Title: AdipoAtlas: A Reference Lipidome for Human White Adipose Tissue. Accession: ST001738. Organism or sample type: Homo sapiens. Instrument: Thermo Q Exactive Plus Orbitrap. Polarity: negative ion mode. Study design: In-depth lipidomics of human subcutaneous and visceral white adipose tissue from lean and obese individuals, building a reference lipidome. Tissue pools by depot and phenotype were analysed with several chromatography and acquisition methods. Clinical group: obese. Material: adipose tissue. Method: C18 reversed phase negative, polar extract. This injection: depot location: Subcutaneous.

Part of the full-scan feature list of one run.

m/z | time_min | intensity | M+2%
364.262 | 6.34 | 1.3e5 | 32
281.248 | 6.34 | 3.6e4 | -
687.411 | 6.35 | 5.5e4 | -
216.937 | 6.35 | 5.0e4 | -
160.976 | 6.37 | 8.5e4 | -
452.278 | 6.41 | 4.2e4 | -
206.973 | 6.47 | 6.2e5 | -
160.976 | 6.48 | 8.3e4 | -
221.025 | 6.54 | 6.6e4 | -
321.210 | 6.55 | 1.7e5 | -
709.365 | 6.55 | 1.7e5 | 9
513.368 | 6.55 | 3.7e4 | -
699.336 | 6.55 | 3.6e4 | -
641.378 | 6.56 | 3.4e5 | -
777.352 | 6.56 | 7.6e4 | -
631.349 | 6.56 | 4.3e4 | -
845.340 | 6.56 | 4.0e4 | -
771.335 | 6.56 | 3.8e4 | -
134.866 | 6.57 | 3.1e5 | -
206.973 | 6.59 | 6.5e5 | -
572.384 | 6.59 | 1.9e5 | -
642.381 | 6.59 | 1.1e5 | -
160.976 | 6.59 | 8.5e4 | -
703.348 | 6.59 | 4.4e4 | -
563.361 | 6.60 | 6.8e4 | 36
372.275 | 6.61 | 7.2e4 | -
566.346 | 6.62 | 3.8e5 | 6
160.976 | 6.67 | 8.1e4 | -
553.325 | 6.69 | 4.0e4 | -
485.338 | 6.70 | 2.8e5 | 5
478.294 | 6.70 | 8.3e4 | -
634.334 | 6.70 | 5.3e4 | -
386.291 | 6.73 | 2.9e5 | -
376.262 | 6.73 | 7.1e4 | 30
160.976 | 6.78 | 8.7e4 | -
239.949 | 6.79 | 4.5e4 | -
169.833 | 6.83 | 4.0e4 | -
160.976 | 6.87 | 7.8e4 | -
216.937 | 6.89 | 5.8e4 | -
160.976 | 6.92 | 8.1e4 | -
271.228 | 6.92 | 7.0e4 | -
301.217 | 7.02 | 1.3e5 | -
592.323 | 7.05 | 4.1e4 | -
401.925 | 7.05 | 3.7e4 | -
296.951 | 7.07 | 3.7e4 | -
524.336 | 7.08 | 3.0e5 | -
178.978 | 7.09 | 8.7e5 | -
285.207 | 7.11 | 5.1e4 | -
436.283 | 7.18 | 1.4e5 | -
437.287 | 7.21 | 3.5e4 | -
277.217 | 7.27 | 5.7e4 | -
653.406 | 7.28 | 1.4e5 | -
160.976 | 7.32 | 9.1e4 | -
526.351 | 7.39 | 8.0e4 | -
550.352 | 7.39 | 4.0e4 | -
304.914 | 7.40 | 2.4e5 | -
701.427 | 7.40 | 1.4e5 | 13
655.422 | 7.41 | 6.2e5 | 11
395.908 | 7.41 | 4.7e4 | -
297.243 | 7.41 | 4.0e4 | -
691.398 | 7.42 | 1.4e5 | 28
356.924 | 7.44 | 5.5e4 | -
462.299 | 7.44 | 5.0e4 | -
560.886 | 7.47 | 4.5e4 | -
388.307 | 7.47 | 3.9e4 | -
339.233 | 7.47 | 3.9e4 | -
718.417 | 7.47 | 3.3e4 | -
531.883 | 7.47 | 3.3e4 | -
566.834 | 7.48 | 3.1e4 | -
178.978 | 7.49 | 7.9e5 | -
430.860 | 7.49 | 3.7e4 | -
576.864 | 7.55 | 1.2e5 | -
438.874 | 7.55 | 4.0e4 | -
344.281 | 7.56 | 3.8e4 | -
294.885 | 7.56 | 3.5e4 | -
216.937 | 7.57 | 5.8e4 | -
530.867 | 7.59 | 6.5e4 | -
402.885 | 7.59 | 4.3e4 | -
588.837 | 7.59 | 3.7e4 | -
508.876 | 7.61 | 1.5e5 | -
372.901 | 7.61 | 1.4e5 | -
288.936 | 7.61 | 1.1e5 | -
160.976 | 7.61 | 9.7e4 | -
644.851 | 7.61 | 7.1e4 | -
572.852 | 7.61 | 6.1e4 | -
352.912 | 7.61 | 5.7e4 | -
718.856 | 7.61 | 5.0e4 | -
712.839 | 7.61 | 4.2e4 | -
640.839 | 7.61 | 3.2e4 | -
650.868 | 7.62 | 7.8e4 | -
520.849 | 7.62 | 4.9e4 | -
566.903 | 7.62 | 3.9e4 | -
506.861 | 7.62 | 3.7e4 | -
379.922 | 7.62 | 5.7e4 | -
440.889 | 7.63 | 2.1e5 | -
582.881 | 7.63 | 1.7e5 | -
452.862 | 7.63 | 5.6e4 | -
536.884 | 7.63 | 4.3e4 | -
498.847 | 7.63 | 3.9e4 | -
552.367 | 7.63 | 3.8e4 | -
